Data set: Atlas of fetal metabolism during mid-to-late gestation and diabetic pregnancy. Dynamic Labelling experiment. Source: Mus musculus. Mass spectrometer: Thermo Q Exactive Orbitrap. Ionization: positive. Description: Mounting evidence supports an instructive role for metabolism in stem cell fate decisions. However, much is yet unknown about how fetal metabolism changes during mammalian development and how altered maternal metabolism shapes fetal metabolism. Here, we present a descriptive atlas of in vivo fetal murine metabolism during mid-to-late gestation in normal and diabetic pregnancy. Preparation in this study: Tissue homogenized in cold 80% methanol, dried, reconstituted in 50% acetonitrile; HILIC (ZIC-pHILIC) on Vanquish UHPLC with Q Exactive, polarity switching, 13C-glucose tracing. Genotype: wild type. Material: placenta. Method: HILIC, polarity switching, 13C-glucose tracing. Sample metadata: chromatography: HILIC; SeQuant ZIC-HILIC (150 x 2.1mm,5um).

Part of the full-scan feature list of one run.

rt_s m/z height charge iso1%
593 290.145 6.9e4 - -
593 262.139 5.3e4 - -
593 305.000 5.0e4 - -
593 207.005 4.9e4 - -
593 375.114 4.3e4 - -
593 732.709 3.3e4 - -
593 878.549 2.8e4 2 62
593 109.029 2.7e4 - -
593 360.996 2.4e4 - -
593 334.124 2.4e4 - -
593 494.106 2.4e4 - -
593 145.097 2.3e4 - -
593 289.038 2.1e4 - -
593 298.992 1.9e4 - -
593 362.119 1.8e4 - -
593 140.011 1.4e4 - -
593 681.067 1.3e4 - -
593 676.425 1.0e4 - -
593 813.506 7.3e3 - -
597 798.773 6.5e4 - -
597 206.152 5.6e4 2 23
597 664.784 5.5e4 2 69
597 798.681 3.1e4 - -
597 878.948 3.0e4 - -
597 878.749 2.7e4 - -
597 265.056 2.7e4 - -
597 799.320 2.4e4 - -
597 676.271 2.2e4 - -
597 742.964 1.7e4 - -
597 799.409 1.4e4 - -
597 158.129 8.2e3 - -
600 276.155 1.5e5 - -
600 304.161 1.3e5 - -
600 798.954 9.9e4 - -
600 744.081 8.5e4 - -
600 732.458 7.4e4 - -
600 798.864 7.2e4 - -
600 732.375 7.0e4 1 16
600 799.046 7.0e4 - -
600 799.136 5.0e4 - -
600 732.292 4.4e4 3 96
600 799.228 4.2e4 - -
600 164.930 3.5e4 - -
600 878.649 3.3e4 - -
600 732.209 3.3e4 3 157
600 846.306 2.9e4 - -
600 878.848 2.2e4 - -
600 732.794 2.1e4 - -
600 732.122 2.0e4 - -
600 829.281 1.9e4 - -
600 976.055 1.8e4 3 89
600 891.657 1.8e4 - -
600 204.147 1.8e4 - -
600 676.193 1.7e4 - -
600 742.880 1.6e4 3 169
600 976.166 1.5e4 3 136
600 990.618 1.4e4 - -
600 878.448 1.4e4 - -
600 743.381 1.3e4 - -
600 798.590 1.1e4 - -
600 676.039 1.1e4 - -
600 975.941 1.1e4 3 216
600 354.035 7.7e3 - -
600 244.932 5.6e3 - -
600 358.912 4.7e3 - -
603 95.061 1.6e5 - -
603 148.060 1.4e5 - -
603 187.000 1.0e5 - -
603 208.982 8.6e4 - -
603 327.079 7.6e4 - -
603 86.061 7.0e4 - -
603 140.995 6.6e4 - -
603 810.597 4.6e4 - -
603 851.262 4.4e4 1 37
603 810.504 4.0e4 - -
603 230.964 3.7e4 - -
603 733.083 2.9e4 - -
603 733.227 2.7e4 - -
603 743.131 2.5e4 - -
603 743.046 2.2e4 - -
603 891.355 2.2e4 - -
603 810.869 2.0e4 - -
603 891.555 2.0e4 - -
603 810.961 1.8e4 - -
603 103.087 1.7e4 - -
603 891.456 1.6e4 - -
603 286.959 1.5e4 - -
603 855.096 1.3e4 - -
603 286.274 5.1e3 - -
603 121.101 4.7e3 - -
607 309.165 1.1e5 1 13
607 263.087 6.7e4 - -
607 301.152 5.7e4 - -
607 810.778 3.0e4 - -
607 404.025 3.0e4 - -
607 290.098 2.8e4 - -
607 810.413 2.8e4 - -
607 743.296 2.8e4 - -
607 810.323 2.7e4 - -
607 220.925 2.3e4 - -
607 315.185 1.3e4 - -
607 990.506 1.1e4 - -
607 300.891 7.8e3 - -
607 825.417 6.4e3 - -
607 242.907 6.0e3 - -
610 128.954 4.7e4 - -
610 810.688 4.0e4 - -
610 116.034 2.8e4 - -
610 732.938 2.0e4 - -
610 84.045 1.6e4 - -
610 144.927 1.3e4 - -
610 855.264 1.3e4 - -
610 252.048 1.2e4 - -
610 156.991 1.0e4 - -
610 291.155 8.3e3 - -
610 128.082 5.5e3 - -
614 621.443 1.6e5 - -
614 621.318 1.6e5 - -
614 710.363 1.5e5 - -
614 828.422 1.3e5 - -
614 261.037 1.2e5 - -
614 709.647 1.1e5 1 40
614 993.505 7.9e4 - -
614 993.706 7.7e4 - -
614 828.756 6.1e4 - -
614 313.063 6.1e4 - -
614 621.819 5.5e4 - -
614 827.753 5.2e4 - -
614 993.304 4.4e4 1 36
614 134.045 3.6e4 - -
614 621.944 2.7e4 - -
614 164.128 2.5e4 - -
614 993.104 2.0e4 - -
614 78.897 1.4e4 - -
614 78.881 1.4e4 - -
614 302.917 9.3e3 - -
614 212.033 9.3e3 - -
614 209.069 9.2e3 - -
614 78.865 8.9e3 - -
614 233.967 6.6e3 - -
614 151.112 5.9e3 - -
617 621.192 1.5e5 2 42
617 827.920 1.3e5 3 149
617 621.568 1.1e5 - -
617 710.505 8.6e4 - -
617 993.905 5.4e4 - -
617 621.067 5.0e4 - -
617 994.106 3.0e4 - -
617 235.165 1.1e4 - -
617 78.913 8.5e3 - -
617 396.916 8.0e3 - -
617 212.164 7.7e3 - -
617 136.087 6.7e3 - -
617 318.938 5.5e3 - -
621 160.075 1.3e5 - -
621 113.964 1.8e4 - -
621 667.081 1.7e4 - -
621 112.076 1.0e4 - -
621 126.103 6.5e3 - -
624 444.031 1.1e5 - -
624 590.088 5.5e4 - -
624 164.920 4.4e4 - -
624 184.090 1.4e4 - -
624 333.086 1.3e4 - -
624 188.128 6.4e3 - -
627 188.115 9.8e4 - -
627 81.018 6.7e4 - -
627 142.938 6.0e4 - -
627 194.117 3.8e4 - -
627 375.223 3.6e4 - -
627 293.097 2.7e4 - -
627 112.108 1.9e4 - -
627 161.096 1.8e4 - -
627 160.097 1.4e4 - -
627 712.075 1.4e4 - -
627 154.990 1.3e4 - -
627 228.123 1.3e4 - -
627 354.025 1.2e4 - -
627 192.123 6.7e3 - -
627 227.139 6.5e3 - -
631 239.139 1.3e5 1 14
631 733.108 1.2e5 1 24
631 484.116 1.1e5 - -
631 537.098 9.9e4 - -
631 213.094 7.8e4 - -
631 109.101 6.5e4 - -
631 713.121 4.9e4 - -
631 277.102 4.8e4 - -
631 755.088 4.5e4 - -
631 400.243 3.8e4 1 30
631 193.133 3.6e4 - -
631 259.092 3.5e4 - -
631 313.175 3.3e4 1 17
631 228.195 3.1e4 - -
631 170.096 2.6e4 - -
631 712.362 2.0e4 - -
631 112.116 1.9e4 - -
631 172.097 1.4e4 - -
631 96.064 1.3e4 - -
631 222.112 1.3e4 - -
